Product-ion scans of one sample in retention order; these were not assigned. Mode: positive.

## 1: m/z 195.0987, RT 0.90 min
strong (>30%): 195.099
medium (5-30%): 189.129 176.099 139.043 105.040 101.025
weak (<5%): 151.087 135.099 133.089 98.090

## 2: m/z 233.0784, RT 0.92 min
strong (>30%): 233.078
weak (<5%): 218.830 216.161 215.167 215.118 215.062 214.156 214.137 209.070 198.162 197.082 196.132 181.088 179.109 179.072 174.113 173.079 165.100 164.091 146.986 102.094 102.059 85.028 84.082 81.069

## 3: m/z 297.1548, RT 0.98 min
strong (>30%): 297.156 156.078
medium (5-30%): 295.191 295.129 280.240 280.113 279.239 277.182 261.217 260.120 257.250 252.155 251.156 246.108 243.081 239.051 230.062 229.058 224.064 197.084 195.101 181.011 173.044 165.093 157.078 157.065 152.076 142.072 139.057 125.094 121.107 113.094 110.071 110.047 85.108
weak (<5%): 207.030

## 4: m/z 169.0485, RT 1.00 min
strong (>30%): 153.092 139.036 136.029 97.040 93.073

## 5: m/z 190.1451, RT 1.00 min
strong (>30%): 190.143 173.126
medium (5-30%): 175.143 173.080 173.053 172.108 171.126 170.116 159.032 153.115 146.044 130.110 107.048 105.031 102.053 88.021

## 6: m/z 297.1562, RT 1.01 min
strong (>30%): 297.155
medium (5-30%): 224.069 195.101 182.051 167.057 156.076 142.085 110.073
weak (<5%): 281.104 278.157 255.221 251.243 251.142 251.086 249.166 236.111 232.091 227.061 224.046 217.083 211.043 199.049 189.122 185.026 183.141 180.060 179.101 177.091 175.060 169.036 157.085 156.960 153.059 138.031 102.093 95.084

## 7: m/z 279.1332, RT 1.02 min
strong (>30%): 279.130 205.031 183.137 177.040 160.067 136.074 132.062
medium (5-30%): 273.142 261.121 260.060 252.176 237.150 233.130 215.122 214.134 209.073 207.055 205.156 200.096 189.096 179.143 175.073 165.167 165.131 158.043 149.043 149.022 135.096 129.055 116.053 111.123

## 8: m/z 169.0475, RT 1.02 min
strong (>30%): 169.046
medium (5-30%): 153.093 151.079 99.082

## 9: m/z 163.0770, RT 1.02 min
strong (>30%): 163.076
medium (5-30%): 113.963 105.038 105.025 102.094

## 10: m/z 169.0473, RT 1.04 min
strong (>30%): 137.022 109.026

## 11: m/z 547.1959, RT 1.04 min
strong (>30%): 337.106
medium (5-30%): 339.107 338.107 337.043 233.081
weak (<5%): 527.134 487.081 445.198 403.079 401.149 401.095 400.116 399.120 392.041 388.112 371.234 366.137 365.119 358.117 357.110 347.067 338.031 329.174 319.932 301.061 250.102 235.072 234.094 233.013 231.180 231.160 209.056 202.145 191.040 158.125 149.057

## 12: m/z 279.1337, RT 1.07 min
strong (>30%): 264.099 245.207 237.093 199.001 197.194 183.056 173.050 136.080 136.037 133.085 120.050 116.065 100.108
medium (5-30%): 277.134 263.170 262.140 262.110 221.073 200.061 142.052 137.073

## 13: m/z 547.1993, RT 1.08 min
strong (>30%): 337.103
medium (5-30%): 338.111 233.079 231.167
weak (<5%): 501.113 446.309 385.916 365.137 342.199 339.104 339.059 337.019 317.096 317.062 305.204 301.080 298.033 261.108 258.072 255.096 247.076 245.059 235.076 233.045 232.166 231.123 184.015 156.019

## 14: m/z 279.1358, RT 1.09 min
strong (>30%): 279.132
medium (5-30%): 267.021 265.102 261.096 243.123 235.051 233.133 227.091 223.029 215.088 206.084 205.123 203.014 201.075 200.070 178.089 177.057 165.084 161.101 153.153 136.081 132.071 132.042 131.069 122.095 116.076 116.056 115.071 100.037 98.064

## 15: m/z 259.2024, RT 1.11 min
strong (>30%): 244.195 244.164 243.187 242.164 241.190 235.084 224.067 218.136 215.189 214.138 205.088 201.044 200.033 199.034 197.175 196.169 196.131 195.178 195.098 190.148 189.047 185.155 183.182 182.096 150.064 149.042 147.068 130.085 129.066 113.056 100.036
medium (5-30%): 241.220 237.011 230.088 213.256 182.155

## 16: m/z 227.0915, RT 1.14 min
strong (>30%): 211.093 210.069 209.151 163.136 149.063
medium (5-30%): 227.088 225.118 223.877 223.025 212.095 211.123 211.061 195.127 192.100 188.997 167.011 150.069 149.042 149.025 137.099 122.064 116.065 115.077 113.113 107.108 105.037 81.067

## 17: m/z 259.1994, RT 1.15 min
strong (>30%): 259.202
medium (5-30%): 244.178 242.181 242.155 214.155 196.172 157.090 130.089 97.098
weak (<5%): 257.142 244.130 243.175 243.145 242.218 241.186 241.089 240.096 235.083 233.098 224.129 215.150 207.021 204.056 203.090 196.139 196.087 190.150 189.125 184.177 182.118 168.098 164.075 160.116 159.092 134.059 130.123

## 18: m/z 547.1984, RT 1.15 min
strong (>30%): 337.100
medium (5-30%): 365.141 338.107 337.036 233.079 231.169
weak (<5%): 451.960 414.097 405.038 391.046 370.089 366.144 365.170 339.114 339.079 338.049 335.205 276.992 273.029 264.092 261.110 259.171 247.048 231.144 229.129 217.101 212.146 209.119 205.101 199.105 188.076 188.053 177.096 171.113 162.095 105.024

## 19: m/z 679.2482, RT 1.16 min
strong (>30%): 365.136 337.107
medium (5-30%): 366.140 366.101 339.110 338.113
weak (<5%): 467.220 403.184 393.050 389.095 373.107 371.074 368.092 367.141 366.743 365.654 338.178 337.272 334.167 307.120 285.052 285.036 265.066 259.209 224.078

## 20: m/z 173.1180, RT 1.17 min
strong (>30%): 173.118 109.100
medium (5-30%): 157.077 156.090 155.115 154.087 137.090 130.083 119.083 116.028 101.057 99.082

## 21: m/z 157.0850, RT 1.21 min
strong (>30%): 157.083
medium (5-30%): 141.093 139.114 139.064 126.083 116.050 111.032 93.071

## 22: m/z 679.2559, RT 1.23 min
strong (>30%): 366.137 365.137 337.102
medium (5-30%): 365.081 365.043 338.112
weak (<5%): 571.213 549.053 545.263 530.175 464.235 413.152 367.145 361.089 356.072 339.122 335.141 299.068 297.115 286.963 280.038 273.047 227.202 200.009 193.085 187.023 179.098 163.082

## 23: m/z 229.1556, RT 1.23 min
strong (>30%): 212.100 211.094 211.047 206.056 205.993 205.040 168.139 167.143 153.005 150.063 149.062 149.040 147.108 132.106 132.085 126.137 116.075 105.016 96.008 86.100
medium (5-30%): 185.134 97.991

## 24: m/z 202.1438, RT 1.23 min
strong (>30%): 202.146
medium (5-30%): 187.134 184.132 184.093 183.072 167.100 166.085 160.943 158.155 158.117 155.057 155.035 144.097 129.097 127.067 102.095 102.059 95.858 89.044 88.023 85.066
weak (<5%): 186.960

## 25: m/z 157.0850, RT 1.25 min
strong (>30%): 157.084
medium (5-30%): 139.064
weak (<5%): 140.110 112.113

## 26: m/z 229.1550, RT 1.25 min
strong (>30%): 229.159 149.060 116.072
medium (5-30%): 223.050 211.094 193.085 192.095 185.176 185.161 180.142 158.116 140.114 118.084 115.074 105.034 100.082 86.085

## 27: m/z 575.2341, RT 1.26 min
strong (>30%): 366.141 365.136 337.104 261.104
medium (5-30%): 453.150 419.140 414.155 387.174 385.087 367.135 365.067 352.202 339.105 338.120 338.044 337.024 291.094 261.051 254.011 249.068 233.081 232.179 231.161 231.137 217.071
weak (<5%): 523.628 415.074 406.080 404.149 393.281 368.057 345.114 342.099 331.093 262.116 232.149

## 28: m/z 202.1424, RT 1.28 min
strong (>30%): 202.140
medium (5-30%): 185.049 184.137 183.076 178.980 173.120 165.058 158.114 157.111 148.112 144.098 140.104 139.080 128.026 127.114 126.027 111.038 102.047 86.096

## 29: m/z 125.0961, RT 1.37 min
strong (>30%): 125.098
medium (5-30%): 115.999 107.083

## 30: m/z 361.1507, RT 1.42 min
strong (>30%): 361.151 163.077
medium (5-30%): 344.091 339.003 287.039 285.070 247.103 239.065 233.065 224.063 199.060 165.086 165.058 164.081 156.074 138.104 110.073 105.034
weak (<5%): 359.174 343.227 343.149 341.163 331.112 318.204 317.135 277.023 267.057 261.110 253.093 245.039 243.089 233.096 203.020 201.059 199.186 156.059

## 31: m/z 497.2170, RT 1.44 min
strong (>30%): 337.104
medium (5-30%): 338.108 337.053
weak (<5%): 477.317 453.299 413.132 401.155 399.127 365.099 364.125 355.122 339.123 338.058 335.102 327.150 327.038 315.048 313.221 312.192 309.116 301.100 287.138 276.071 261.102 261.061 242.111 241.103 236.102 235.077 229.153 227.874 223.052 193.094 189.163 183.100 179.054

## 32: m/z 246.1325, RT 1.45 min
strong (>30%): 230.136 228.167 228.105 216.052 210.112 203.027 200.132 189.083 186.118 183.089 182.120 159.067 155.077 140.114
medium (5-30%): 228.281 228.136 211.092 202.116 187.105 180.082 175.887 173.102 171.001 133.093 127.071 109.092

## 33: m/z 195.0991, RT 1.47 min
strong (>30%): 195.098
medium (5-30%): 121.103 121.055 115.073 110.069 105.074
weak (<5%): 179.035 178.083 177.117

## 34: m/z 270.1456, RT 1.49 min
strong (>30%): 270.142 252.135
medium (5-30%): 253.140 251.179 242.155 237.217 229.215 229.033 224.131 224.011 223.197 215.151 211.209 211.136 208.136 207.117 205.092 180.155 180.126 180.073 179.115 178.131 172.091 172.050 164.123 164.084 163.140 163.118 161.095 157.061 149.064 129.087 125.098 121.037 110.075 105.033

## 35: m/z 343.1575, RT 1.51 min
strong (>30%): 163.076
medium (5-30%): 246.139 218.069 195.096 183.098 183.077 164.075 163.048 105.034
weak (<5%): 341.237 341.160 327.176 326.123 323.297 281.190 272.095 263.178 246.074 229.191 227.102 223.081 206.056 191.124 184.093 183.018 182.066 163.141 156.070 153.083 143.049 130.123 116.077

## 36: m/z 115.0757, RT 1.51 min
strong (>30%): 115.075
medium (5-30%): 97.061

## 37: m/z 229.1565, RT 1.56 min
strong (>30%): 229.158 116.070
medium (5-30%): 212.166 212.104 211.101 184.083 167.078 149.055 97.035 87.101
weak (<5%): 213.083 212.196 212.121 212.079 211.069 194.128 185.032 169.078 153.054 133.070 125.053 116.043 105.034 101.062

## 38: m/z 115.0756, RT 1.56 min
strong (>30%): 115.073
medium (5-30%): 115.570 115.224 115.169 115.029 114.338 114.096

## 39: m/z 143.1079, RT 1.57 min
strong (>30%): 143.105 125.096
medium (5-30%): 132.971 126.097 125.912 125.122 125.067 125.057 107.084 97.105 97.039

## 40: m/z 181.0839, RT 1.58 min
strong (>30%): 181.083
weak (<5%): 159.979 111.084 103.068

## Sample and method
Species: Homo sapiens
Instrument: maXis
Method: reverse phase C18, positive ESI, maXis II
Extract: 80% methanol
Material: skin swab
Treatment: decomposition of donor body outdoors
Clinical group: deceased
Data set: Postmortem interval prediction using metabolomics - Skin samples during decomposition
